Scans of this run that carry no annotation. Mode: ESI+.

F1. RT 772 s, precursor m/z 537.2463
300.060[100], 299.060[87], 184.072[77], 416.035[71], 149.044[66], 282.050[65], 281.049[55], 415.035[22], 345.975[17], 344.975[17], 478.861[16], 167.054[16], 360.025[14], 419.850[14], 150.043[13], 185.076[10], 223.062[9], 359.024[9], 342.016[9], 327.964[7], 221.084[7], 224.061[6], 322.914[6], 222.083[4], 232.841[4], 174.794[3], 359.342[3], 466.941[3]

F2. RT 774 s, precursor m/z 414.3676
382.391[100], 397.333[27], 351.225[23], 369.231[19], 268.285[15], 396.267[14], 282.337[11], 383.364[10], 172.129[9], 155.068[9], 337.253[5], 333.303[3], 270.245[3]

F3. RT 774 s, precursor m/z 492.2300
447.167[100], 391.105[98], 335.042[22], 161.035[14], 259.012[5], 179.046[5], 184.072[4], 100.112[3]

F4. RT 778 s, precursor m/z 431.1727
375.095[100], 335.140[89], 271.129[35], 318.972[29], 320.883[24], 279.048[19], 241.145[12], 215.056[10], 343.025[8], 353.118[8], 311.305[5], 413.361[5], 237.099[5], 243.135[5], 208.861[4], 386.250[3], 159.138[3], 222.962[3]

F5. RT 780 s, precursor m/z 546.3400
528.386[100], 529.411[35], 184.006[17], 527.416[16], 185.048[8], 485.230[5], 186.067[4]

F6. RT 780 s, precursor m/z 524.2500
481.229[100], 164.007[81], 383.253[74], 120.965[73], 361.271[67], 184.072[16], 203.178[10], 463.218[8], 195.002[8], 119.085[6], 339.289[6], 145.997[5], 269.225[5], 401.264[5], 104.106[4], 106.049[4], 129.054[4], 95.085[4], 186.076[3], 133.101[3]

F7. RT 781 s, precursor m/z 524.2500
481.232[100], 506.296[25], 479.183[17], 339.244[9], 463.282[7], 163.975[7], 482.233[6], 383.307[5], 507.116[5], 401.221[5]

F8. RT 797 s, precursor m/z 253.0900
235.203[100], 211.127[42], 195.007[30], 217.132[16], 207.160[14], 193.186[9], 155.140[7], 147.128[7], 179.099[6], 123.118[4], 121.039[4], 197.117[4], 177.194[3]

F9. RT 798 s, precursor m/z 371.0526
355.065[100], 329.136[88], 259.230[60], 353.190[32], 241.135[19], 129.008[19], 195.034[19], 147.112[17], 301.160[10], 311.084[9], 325.379[9], 295.169[9], 326.346[6], 111.098[5], 355.897[4], 352.218[4], 308.281[4], 269.085[4], 215.170[4], 252.989[3]

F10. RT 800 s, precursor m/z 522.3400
504.402[100], 503.402[56], 184.059[29], 185.052[12], 186.060[5], 502.400[4]

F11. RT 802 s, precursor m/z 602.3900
544.326[100], 584.313[77], 585.465[32], 542.290[20], 539.416[13], 543.213[10], 521.365[9], 594.366[7], 497.320[6], 503.385[6], 546.464[6], 508.194[4], 339.357[4], 529.304[4], 183.973[4], 567.400[4], 526.382[3], 461.299[3], 479.326[3], 427.329[3], 325.121[3], 464.525[3], 347.211[3], 513.356[3], 545.388[3]

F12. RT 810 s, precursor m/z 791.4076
717.450[100], 343.209[85], 344.237[76], 716.429[46], 607.631[39], 199.032[32], 646.339[22], 201.121[19], 645.386[17], 200.049[12], 774.650[9], 202.176[8], 693.155[8], 648.477[8], 606.609[8], 605.623[6], 575.396[5], 760.480[4], 718.371[4], 691.484[4], 586.369[4], 647.391[3]

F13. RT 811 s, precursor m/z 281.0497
263.170[100], 221.124[48], 245.234[23], 235.249[10], 169.137[8], 264.063[6], 123.090[5], 207.115[5], 223.218[5], 137.101[4], 151.153[3], 193.196[3], 239.102[3]

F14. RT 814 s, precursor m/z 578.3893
520.417[100], 524.998[88], 479.155[49], 560.339[40], 561.241[22], 521.179[15], 562.690[13], 448.398[13], 518.395[13], 533.986[11], 393.229[11], 327.405[10], 533.188[10], 525.849[9], 459.520[9], 357.038[8], 386.175[8], 437.041[8], 491.119[8], 492.512[8], 404.130[8], 542.454[8], 480.780[8], 519.310[7], 394.464[7], 265.255[7], 532.463[7], 273.700[6]

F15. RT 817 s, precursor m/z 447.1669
335.142[100], 391.095[91], 279.084[22], 271.177[18], 215.094[12], 258.962[12], 223.063[9], 431.108[7], 241.182[6], 289.137[6], 141.097[4], 177.038[3], 429.406[3]

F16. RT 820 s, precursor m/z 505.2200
445.261[100], 124.999[66], 163.015[65], 164.018[32], 165.020[24], 444.258[23], 127.004[22], 181.025[20], 95.086[17], 194.097[13], 96.088[13], 184.072[13], 104.107[12], 177.999[11], 463.014[10]

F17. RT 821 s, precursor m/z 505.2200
487.313[100], 488.350[69], 364.309[19], 486.347[17], 362.269[11], 445.335[9], 485.318[8], 363.369[8], 444.321[7], 273.327[4], 449.074[4]

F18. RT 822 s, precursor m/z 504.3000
486.314[100], 487.335[32], 363.279[25], 444.357[7], 361.266[6], 484.399[5], 362.362[5], 443.289[4], 485.410[4]

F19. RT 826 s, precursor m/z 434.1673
389.015[100], 297.036[18], 371.145[15], 416.246[12], 322.950[10], 321.026[6], 415.417[5], 324.984[5], 417.185[4], 387.662[4], 210.954[4], 378.193[4], 289.912[3]

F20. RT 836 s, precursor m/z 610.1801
355.068[100], 285.008[31], 221.083[27], 184.072[26], 299.060[18], 149.044[16], 281.050[14], 239.094[14], 400.983[11], 415.034[9], 418.993[8], 425.324[6], 344.975[5], 266.997[4], 167.054[3]

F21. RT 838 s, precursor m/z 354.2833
103.067[100], 175.111[70], 337.302[32], 336.414[13], 309.321[5]

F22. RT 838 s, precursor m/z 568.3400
184.072[100], 104.107[49], 568.335[23], 550.326[10], 509.261[4]

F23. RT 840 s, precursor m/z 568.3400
550.419[100], 184.045[22], 509.408[15], 523.408[10], 505.417[6], 427.278[4], 551.495[3]

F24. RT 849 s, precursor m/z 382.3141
102.993[100], 175.063[70], 364.332[60], 337.163[48], 365.248[29], 322.089[10], 338.121[9], 324.085[9], 340.779[7], 319.167[6], 309.192[6], 347.363[5], 266.225[4], 325.070[3], 99.047[3], 265.161[3], 152.198[3]

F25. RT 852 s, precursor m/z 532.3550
375.170[100], 431.232[62], 487.295[17], 319.108[6], 184.072[4]

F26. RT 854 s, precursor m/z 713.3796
571.350[100], 569.351[61], 201.114[44], 567.381[21], 297.226[11], 613.594[6], 197.159[6], 615.649[6], 638.472[5], 228.238[4], 626.484[4], 642.511[4], 199.170[4], 695.468[4], 242.143[4], 681.671[3], 555.394[3]

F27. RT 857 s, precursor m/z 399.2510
299.160[100], 255.142[19], 199.032[14], 339.268[6], 381.406[4], 273.168[3], 128.963[3]

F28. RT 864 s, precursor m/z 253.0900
235.163[100], 211.000[57], 194.998[47], 217.214[21], 207.229[19], 193.123[14], 151.048[6], 165.125[5], 168.938[5], 197.120[4], 179.129[4], 225.273[4], 137.049[4], 123.147[4], 236.246[3], 183.095[3]

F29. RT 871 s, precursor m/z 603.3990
532.259[100], 545.325[91], 503.146[27], 526.651[11], 503.959[8], 585.414[7], 518.452[4], 533.112[3]

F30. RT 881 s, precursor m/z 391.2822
279.115[100], 148.982[88], 113.057[26], 166.941[19], 261.070[15], 373.326[7]

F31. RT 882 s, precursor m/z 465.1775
433.172[100], 387.193[67], 409.118[21], 331.158[5], 447.365[3]

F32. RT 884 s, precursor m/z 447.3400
353.185[100], 391.139[50], 149.022[44], 259.012[23], 165.029[21], 297.122[12], 233.878[10], 260.199[9], 314.077[9], 291.905[8], 371.192[8], 345.040[8], 110.923[7]

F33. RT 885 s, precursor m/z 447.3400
431.109[100], 289.058[96], 141.036[51], 429.361[44], 391.178[40], 307.199[38], 85.093[18], 430.302[14], 353.324[13], 402.375[12], 389.286[11], 384.353[11], 335.186[10], 182.969[7], 149.123[7], 387.288[5], 167.139[4], 388.300[4], 289.789[4], 392.225[3], 271.331[3], 177.144[3], 359.244[3], 344.234[3]

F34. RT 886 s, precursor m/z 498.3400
184.072[100], 185.076[39], 186.077[32], 498.344[9], 104.106[6], 480.333[5]

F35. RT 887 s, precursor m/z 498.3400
480.351[100], 183.988[72], 184.981[35], 185.997[24], 481.292[6], 443.163[4], 478.390[4], 453.306[3]

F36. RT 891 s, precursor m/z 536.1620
299.060[100], 281.050[69], 149.044[67], 344.974[35], 167.054[16], 415.035[13], 221.083[11], 359.026[11], 326.964[9], 225.042[8], 341.016[8], 223.062[8], 184.072[7], 239.093[6], 147.065[4], 417.856[3]

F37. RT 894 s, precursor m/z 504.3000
363.273[100], 487.305[28], 486.283[14], 431.212[4], 363.937[4]

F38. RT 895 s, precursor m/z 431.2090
431.209[100], 225.043[27], 98.984[21], 225.066[11], 161.072[8], 95.025[8], 337.191[5], 208.952[4], 140.986[3], 281.129[2], 210.949[2], 311.292[2], 161.096[2], 361.024[1], 149.036[1], 343.015[1]

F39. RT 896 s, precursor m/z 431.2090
320.887[100], 225.010[89], 318.872[44], 375.160[29], 342.994[25], 413.197[21], 337.187[19], 237.078[13], 208.890[9], 311.238[8], 368.224[7], 321.819[7], 395.286[6], 161.085[6], 281.113[6], 341.085[6], 414.156[6], 386.296[5], 342.093[5], 226.049[4], 210.970[4], 140.990[4], 319.887[3], 95.041[3], 371.227[3]

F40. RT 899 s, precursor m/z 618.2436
305.964[100], 600.287[24], 546.843[17], 549.396[15], 601.468[7], 573.371[6], 306.910[6], 547.475[5], 345.998[4], 541.338[3]

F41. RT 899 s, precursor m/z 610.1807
355.068[100], 285.008[28], 221.083[26], 299.060[21], 184.072[18], 149.044[17], 239.093[14], 281.050[13], 400.983[11], 415.034[10], 418.992[5], 266.997[5], 425.325[5], 344.973[4]

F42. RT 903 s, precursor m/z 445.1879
429.084[100], 389.116[43], 335.143[25], 271.211[12], 241.069[10], 427.228[8], 341.059[6], 332.984[6], 400.362[5], 279.172[5], 353.168[5], 428.270[4], 215.023[3]

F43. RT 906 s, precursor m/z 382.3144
103.039[100], 364.290[56], 175.100[56], 337.338[22], 365.312[18], 322.314[8], 308.224[5], 347.405[5], 324.182[4], 279.248[4], 252.308[4], 183.119[3], 346.393[3], 305.069[3], 198.077[3]

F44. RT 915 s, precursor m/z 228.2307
210.125[100], 211.119[65], 192.169[21], 193.112[17], 102.089[14], 158.126[13], 186.087[12], 200.183[12], 169.059[9], 168.122[8], 135.028[7], 109.083[6], 208.185[5], 175.126[5], 186.988[4], 144.012[4], 154.093[3], 113.078[3], 170.978[3]

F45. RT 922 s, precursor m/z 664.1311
646.474[100], 608.503[83], 607.426[58], 647.555[51], 479.486[43], 645.654[41], 621.513[39], 618.434[23], 184.161[21], 603.576[18], 551.366[16], 628.414[12], 573.463[11], 601.479[11], 566.461[11], 606.558[10], 590.605[9], 582.316[9], 629.630[9], 478.793[8], 518.513[8], 619.439[8], 503.427[8], 547.894[7], 462.495[7], 374.188[7], 491.316[7], 165.093[7]

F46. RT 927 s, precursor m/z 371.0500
328.981[100], 330.171[46], 259.127[35], 353.116[28], 311.121[27], 194.964[23], 241.087[12], 355.056[12], 294.933[9], 128.951[8], 147.072[8], 352.376[6], 325.182[5], 326.257[5], 268.216[4], 354.040[3], 310.340[3], 269.031[3]

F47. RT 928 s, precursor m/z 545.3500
184.072[100], 104.106[45], 185.076[18], 527.330[12], 486.265[11], 146.981[10], 105.110[5]

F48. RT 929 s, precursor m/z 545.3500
527.378[100], 528.437[84], 184.033[32], 486.328[26], 500.476[15], 467.986[14], 485.249[12], 464.386[8], 509.501[7], 474.387[6], 469.293[6], 526.633[5], 404.350[5], 513.416[5], 501.304[4], 181.121[4], 482.372[4], 475.014[4], 487.452[4], 185.137[4], 408.286[4], 499.314[4], 471.497[4]

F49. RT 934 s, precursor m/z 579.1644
549.186[100], 433.161[11], 523.126[10], 335.132[8], 561.309[5], 279.076[4]

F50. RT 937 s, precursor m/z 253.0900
235.170[100], 211.083[58], 195.098[37], 217.186[30], 193.101[22], 169.143[10], 197.112[9], 139.147[7], 175.076[7], 225.200[6], 126.971[5], 151.151[5], 177.016[5], 141.046[4], 125.101[4], 210.170[4], 236.068[3]

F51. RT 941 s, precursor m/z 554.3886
496.379[100], 413.317[51], 509.415[33], 536.389[16], 491.431[16], 537.433[10], 473.419[7], 327.274[5], 229.163[4], 498.310[4], 326.246[3], 494.343[3]

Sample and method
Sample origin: Mus musculus
Instrument: LTQ Orbitrap Velos
Material: lung
Method: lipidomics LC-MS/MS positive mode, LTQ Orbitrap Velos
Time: 2 days
Title: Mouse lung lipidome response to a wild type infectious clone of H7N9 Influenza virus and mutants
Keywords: omics, lipidomics, H7N9
